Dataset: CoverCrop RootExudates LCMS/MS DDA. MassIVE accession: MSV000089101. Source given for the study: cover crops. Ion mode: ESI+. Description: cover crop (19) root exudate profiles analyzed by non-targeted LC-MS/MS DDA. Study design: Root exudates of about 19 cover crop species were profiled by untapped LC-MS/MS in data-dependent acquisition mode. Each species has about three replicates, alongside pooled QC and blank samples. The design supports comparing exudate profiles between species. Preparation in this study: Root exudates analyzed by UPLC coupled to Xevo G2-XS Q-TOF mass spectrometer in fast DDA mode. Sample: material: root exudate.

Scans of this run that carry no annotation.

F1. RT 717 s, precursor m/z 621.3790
DOMINANT, 50-100% | 157.969, 158.090, 249.886, 255.241, 310.322, 384.088, 514.797, 553.350, 584.309, 585.349, 615.353
MAJOR, 15-50% | 252.162, 282.172, 602.055

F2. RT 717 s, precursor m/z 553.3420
DOMINANT, 50-100% | 133.091, 151.080, 171.074, 177.125, 239.146, 343.330
MAJOR, 15-50% | 97.099, 99.116, 177.113, 198.866, 200.061, 211.214, 211.243, 217.991, 270.118, 278.935, 281.041, 282.967, 308.949, 311.271, 312.150, 327.174, 327.195, 345.242, 384.973, 385.177, 406.196, 433.219, 438.764, 448.312, 510.341, 512.771

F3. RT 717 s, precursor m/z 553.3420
DOMINANT, 50-100% | 133.089, 159.124, 295.304, 355.073
MAJOR, 15-50% | 59.048, 89.057, 89.062, 123.949, 126.092, 141.170, 177.118, 223.069, 231.025, 235.089, 284.245, 284.924, 314.991, 327.211, 389.088, 397.225, 408.204, 441.018, 491.068, 503.311, 507.240, 508.823, 522.351, 537.408, 537.428

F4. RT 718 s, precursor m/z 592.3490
DOMINANT, 50-100% | 189.057, 191.017, 200.147, 315.166, 452.321, 547.233, 579.706
MAJOR, 15-50% | 211.062, 249.187, 317.781, 396.876, 423.009, 456.047, 456.346, 529.398, 575.440

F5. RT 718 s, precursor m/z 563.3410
DOMINANT, 50-100% | 441.802
MAJOR, 15-50% | 142.164, 229.181, 243.945, 245.187, 251.081, 267.280, 297.109, 301.084, 314.166, 317.122, 332.862, 405.210, 413.286, 430.034, 433.231, 441.818, 447.302, 468.367, 485.678, 492.849, 495.242, 504.241, 524.361, 527.363, 558.268

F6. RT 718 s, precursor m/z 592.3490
DOMINANT, 50-100% | 118.100, 137.062, 250.185, 385.698, 432.068
MAJOR, 15-50% | 185.075, 321.264, 344.237, 367.200, 381.023, 385.187, 431.305, 447.308, 508.349, 509.227, 546.309, 557.584, 574.395, 575.457, 577.351

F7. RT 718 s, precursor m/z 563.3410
DOMINANT, 50-100% | 441.806, 563.342
MAJOR, 15-50% | 97.099, 99.119, 126.100, 129.075, 191.936, 224.889, 263.070, 273.107, 284.096, 291.282, 338.291, 347.212, 359.246, 368.201, 382.231, 385.028, 405.227, 439.808, 441.787, 450.136, 475.333, 477.228, 487.357, 489.387, 503.529, 523.337, 526.488, 535.405, 545.869, 555.393

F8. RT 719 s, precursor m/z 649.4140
DOMINANT, 50-100% | 186.133, 465.174, 493.724, 615.853, 630.048
MAJOR, 15-50% | 167.134, 213.079, 221.145, 283.100, 332.222, 349.238, 360.249, 373.006, 431.073, 431.360, 451.194, 551.254, 562.340, 568.937, 632.909, 640.631

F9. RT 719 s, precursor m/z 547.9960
DOMINANT, 50-100% | 95.059, 167.112, 381.074, 502.407
MAJOR, 15-50% | 121.098, 159.118, 211.100, 309.128, 391.041, 406.294, 408.155, 432.061, 481.268, 507.323, 508.092, 513.312, 517.201, 520.359

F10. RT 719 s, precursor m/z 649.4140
DOMINANT, 50-100% | 107.974, 254.152, 309.201, 349.242, 436.713, 478.682, 483.212, 575.365, 577.242, 600.334, 604.474, 626.731
MAJOR, 15-50% | 105.028, 115.074, 136.971, 181.084, 186.062, 207.097, 266.925, 303.021, 394.217, 489.129, 523.338, 535.305, 551.306, 579.326, 591.031, 605.896, 632.244, 632.402, 636.726

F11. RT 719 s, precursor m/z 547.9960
DOMINANT, 50-100% | 250.906
MAJOR, 15-50% | 126.026, 165.105, 179.054, 231.024, 233.088, 267.036, 269.251, 272.210, 291.240, 330.859, 451.213, 455.261, 480.010, 492.129, 502.339

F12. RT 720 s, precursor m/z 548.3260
DOMINANT, 50-100% | 118.087, 171.013, 193.022, 249.144, 355.203, 424.935
MAJOR, 15-50% | 173.021, 198.994, 206.042, 315.166, 349.222, 389.164, 396.985, 467.212, 513.342, 516.598, 534.044, 543.370

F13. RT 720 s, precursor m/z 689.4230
DOMINANT, 50-100% | 140.077, 173.129, 195.003, 214.101, 222.148, 299.811, 461.304, 462.843, 471.165, 575.574, 619.397, 621.666, 633.333, 667.408
MAJOR, 15-50% | 133.087, 145.120, 178.099, 197.095, 358.843, 370.221, 475.297, 496.441, 522.248, 606.245, 607.929, 680.458

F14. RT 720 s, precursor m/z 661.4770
DOMINANT, 50-100% | 104.102, 194.116, 277.213, 283.127, 324.175, 436.214, 531.093, 598.434, 601.146, 622.229, 630.621, 639.388
MAJOR, 15-50% | 147.115, 215.185, 242.127, 319.138, 421.275, 474.296, 521.314, 602.345, 628.925, 641.329

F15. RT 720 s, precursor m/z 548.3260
DOMINANT, 50-100% | 118.965, 121.101, 251.159, 255.243, 265.178, 265.248, 269.263, 286.958, 301.082, 303.144, 305.202, 310.102, 330.783, 375.188, 436.202, 468.846

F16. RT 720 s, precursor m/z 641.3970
DOMINANT, 50-100% | 138.009, 202.054, 202.091, 243.953, 269.215, 283.264, 284.265, 302.087, 312.303, 313.304, 315.140, 355.211, 425.276, 443.787, 486.316, 544.372, 548.018, 579.283
MAJOR, 15-50% | 177.107, 424.901, 466.733, 481.356, 519.385, 547.359

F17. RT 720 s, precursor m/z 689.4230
DOMINANT, 50-100% | 689.433
MAJOR, 15-50% | 668.251
MINOR, 4-15% | 156.099, 213.097, 225.122, 259.083, 267.059, 273.178, 279.198, 351.188, 360.958, 361.171, 376.045, 423.869, 547.354, 596.718, 647.381, 679.453, 685.171

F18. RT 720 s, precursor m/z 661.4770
DOMINANT, 50-100% | 71.085, 142.157, 293.357, 401.224, 459.900, 569.287, 615.494, 621.989, 641.731, 643.351, 645.402
MAJOR, 15-50% | 133.084, 232.128, 381.189, 492.268, 621.456, 634.345

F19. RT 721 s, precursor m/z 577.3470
DOMINANT, 50-100% | 248.136
MAJOR, 15-50% | 117.097, 180.073, 215.140, 233.156, 233.189, 237.948, 239.083, 246.077, 246.186, 268.890, 273.113, 301.070, 321.237, 337.157, 363.255, 366.242, 373.005, 438.310, 449.155, 467.313, 478.320, 493.198, 495.176, 517.122, 525.986, 536.303, 543.631, 559.462

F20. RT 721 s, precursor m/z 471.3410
DOMINANT, 50-100% | 142.910, 156.935, 301.152, 327.165, 359.190, 367.190, 430.196
MAJOR, 15-50% | 120.968, 217.042, 301.086, 329.135, 400.354

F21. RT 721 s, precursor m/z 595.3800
DOMINANT, 50-100% | 295.270, 317.152, 401.280, 414.232, 551.323, 567.353
MAJOR, 15-50% | 117.086, 131.100, 244.162, 269.260, 317.102, 385.255, 394.243, 408.259, 416.052, 417.190, 427.145, 445.291, 480.161, 486.842, 499.267, 505.315, 540.848, 559.411, 560.399, 595.372

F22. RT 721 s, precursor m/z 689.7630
DOMINANT, 50-100% | 160.145, 185.117, 253.033, 275.987, 278.212, 385.270, 433.085, 476.238, 501.303, 672.468
MAJOR, 15-50% | 179.033, 195.002, 205.102, 222.199, 244.155, 341.252, 350.148, 383.215, 495.038, 548.404, 552.384, 573.938, 666.945

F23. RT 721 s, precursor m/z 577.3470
DOMINANT, 50-100% | 577.339
MAJOR, 15-50% | 113.094, 119.087, 129.057, 129.079, 231.075, 231.103, 234.125, 288.015, 301.078, 307.164, 317.214, 320.195, 336.778, 357.160, 370.042, 378.253, 413.291, 455.989, 475.009, 517.403, 517.440, 529.593, 537.230, 559.177, 563.387

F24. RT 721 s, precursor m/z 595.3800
DOMINANT, 50-100% | 101.096, 186.124, 307.198
MAJOR, 15-50% | 81.031, 112.113, 117.095, 135.073, 139.078, 193.132, 217.931, 219.171, 247.180, 256.820, 259.159, 286.914, 301.082, 330.191, 355.105, 367.195, 384.838, 410.929, 431.393, 437.779, 523.323, 570.333, 586.920

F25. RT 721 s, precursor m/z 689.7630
DOMINANT, 50-100% | 172.123, 380.323, 647.224
MAJOR, 15-50% | 115.076, 133.094, 154.095, 186.110, 207.059, 219.148, 221.139, 231.163, 259.137, 302.274, 310.015, 347.223, 369.984, 390.812, 410.185, 451.795, 488.343, 505.351, 632.786, 633.421, 635.388, 645.371, 653.460, 671.085

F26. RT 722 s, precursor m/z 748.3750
DOMINANT, 50-100% | 748.383
TRACE, 0-4% | 105.072, 133.090, 225.168, 250.837, 303.066, 316.037, 327.191, 335.233, 373.159, 384.916, 401.038, 416.327, 460.020, 474.908, 488.907, 510.311, 536.064, 547.276, 582.907, 583.373, 587.333, 587.965, 604.039, 619.921, 649.330, 656.410, 673.522, 704.462, 730.524, 738.141

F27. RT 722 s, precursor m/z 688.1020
DOMINANT, 50-100% | 130.054, 167.074, 274.190, 489.258, 628.805, 661.421, 665.396
MAJOR, 15-50% | 87.042, 145.121, 175.132, 177.112, 213.104, 222.149, 245.089, 262.039, 318.881, 325.207, 372.750, 433.259, 434.228, 437.768, 525.056, 534.365, 538.944, 566.085, 606.231, 608.415, 617.930, 629.362, 644.925, 645.339, 653.400, 660.368, 686.001

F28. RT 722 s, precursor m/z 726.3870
DOMINANT, 50-100% | 422.230
MAJOR, 15-50% | 422.252, 423.233
MINOR, 4-15% | 353.170, 358.188, 423.254, 570.396, 655.972, 708.381
TRACE, 0-4% | 57.032, 80.944, 103.076, 205.193, 274.123, 330.166, 355.171, 358.162, 377.215, 390.209, 407.863, 422.863, 456.893, 498.994, 501.269, 572.370, 585.358, 629.149, 638.381, 644.972, 662.345, 663.362, 691.428, 694.373, 709.207, 713.787, 726.391

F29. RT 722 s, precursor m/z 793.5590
DOMINANT, 50-100% | 793.569
MINOR, 4-15% | 403.098, 747.446, 762.042
TRACE, 0-4% | 145.121, 323.225, 336.175, 454.090, 456.920, 543.742, 579.772, 586.991, 607.265, 708.038, 735.451, 752.966, 764.828

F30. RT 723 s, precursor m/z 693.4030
DOMINANT, 50-100% | 175.130, 291.014, 309.281, 351.220, 370.816, 396.107, 397.346, 409.187, 430.158, 500.184, 549.276, 565.223, 566.356, 574.497, 575.948, 595.476, 619.416, 624.752, 633.366, 645.908, 647.331, 670.251, 675.105, 693.401

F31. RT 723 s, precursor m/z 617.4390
DOMINANT, 50-100% | 126.059, 226.864, 296.798, 317.121, 402.297, 402.750, 415.302, 448.253, 493.255, 502.354, 577.322, 600.506
MAJOR, 15-50% | 105.079, 117.091, 213.106, 265.111, 276.115, 374.295, 423.295, 425.314, 426.410, 440.855, 455.347, 483.152, 515.035, 526.340, 529.482, 571.270, 599.483

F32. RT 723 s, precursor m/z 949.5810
DOMINANT, 50-100% | 949.595
MINOR, 4-15% | 196.863, 619.246, 718.592, 722.216, 796.370, 805.762, 868.024, 883.550, 913.235, 921.309, 933.009

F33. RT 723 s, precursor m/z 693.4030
DOMINANT, 50-100% | 309.273, 310.279, 415.338, 573.350, 675.427, 693.411
MAJOR, 15-50% | 117.091, 173.132, 185.129, 310.291, 311.299, 316.100, 341.302, 397.344, 425.172, 440.203, 455.689, 463.256, 470.513, 505.171, 510.353, 538.648, 541.077, 548.332, 550.021, 568.318, 594.355, 594.794, 595.506, 667.424, 674.759, 675.607

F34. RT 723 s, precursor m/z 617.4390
DOMINANT, 50-100% | 617.436
MAJOR, 15-50% | 102.101, 131.062, 166.090, 173.127, 181.155, 208.883, 274.154, 290.148, 298.284, 318.205, 347.068, 400.236, 401.178, 410.366, 417.271, 431.260, 447.280, 540.074, 546.622, 571.407, 581.444, 583.365, 583.383, 583.892, 596.709, 601.326

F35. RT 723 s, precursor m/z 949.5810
DOMINANT, 50-100% | 949.575
MINOR, 4-15% | 613.715, 669.733
TRACE, 0-4% | 216.916, 299.281, 324.809, 607.090, 622.150, 624.987, 750.081, 788.992, 799.741, 829.625, 902.819, 906.666, 932.994

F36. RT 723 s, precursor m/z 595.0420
DOMINANT, 50-100% | 288.157
MAJOR, 15-50% | 149.962, 164.104, 186.113, 228.186, 229.113, 230.148, 248.948, 279.124, 281.175, 327.091, 335.211, 340.356, 351.203, 361.122, 366.816, 385.302, 389.222, 422.274, 429.304, 444.292, 497.472, 512.452, 532.441, 550.067, 559.144, 573.361, 576.021

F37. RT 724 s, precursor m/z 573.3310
DOMINANT, 50-100% | 149.119, 243.069, 373.259, 517.313, 528.278
MAJOR, 15-50% | 101.059, 109.064, 149.128, 189.043, 198.860, 293.140, 294.702, 323.949, 326.259, 351.204, 374.285, 413.222, 422.964, 475.170, 487.323, 488.375, 515.316, 534.002, 557.002

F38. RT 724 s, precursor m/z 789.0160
DOMINANT, 50-100% | 789.018
MINOR, 4-15% | 133.087
TRACE, 0-4% | 207.117, 283.841, 400.659, 402.928, 406.735, 430.945, 463.230, 500.128, 563.352, 646.267, 669.062, 680.790, 739.395, 748.958, 760.469, 760.543, 774.162

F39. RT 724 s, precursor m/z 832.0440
DOMINANT, 50-100% | 207.032, 281.071, 355.073, 503.104, 746.714
MAJOR, 15-50% | 111.114, 221.085, 266.993, 267.161, 281.052, 311.983, 355.045, 407.296, 415.042, 429.079, 490.827, 503.123, 504.118, 518.914, 519.338, 592.033, 599.343, 687.840, 719.353, 722.374, 724.359, 770.305, 775.681, 791.282, 797.014, 798.462, 823.467

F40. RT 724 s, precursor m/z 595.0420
DOMINANT, 50-100% | 223.155, 367.201, 408.771, 562.705
MAJOR, 15-50% | 77.040, 89.063, 193.126, 217.132, 217.162, 265.146, 283.263, 339.021, 367.188, 367.225, 375.316, 376.362, 418.094, 455.272, 535.380, 573.343, 573.418, 592.312
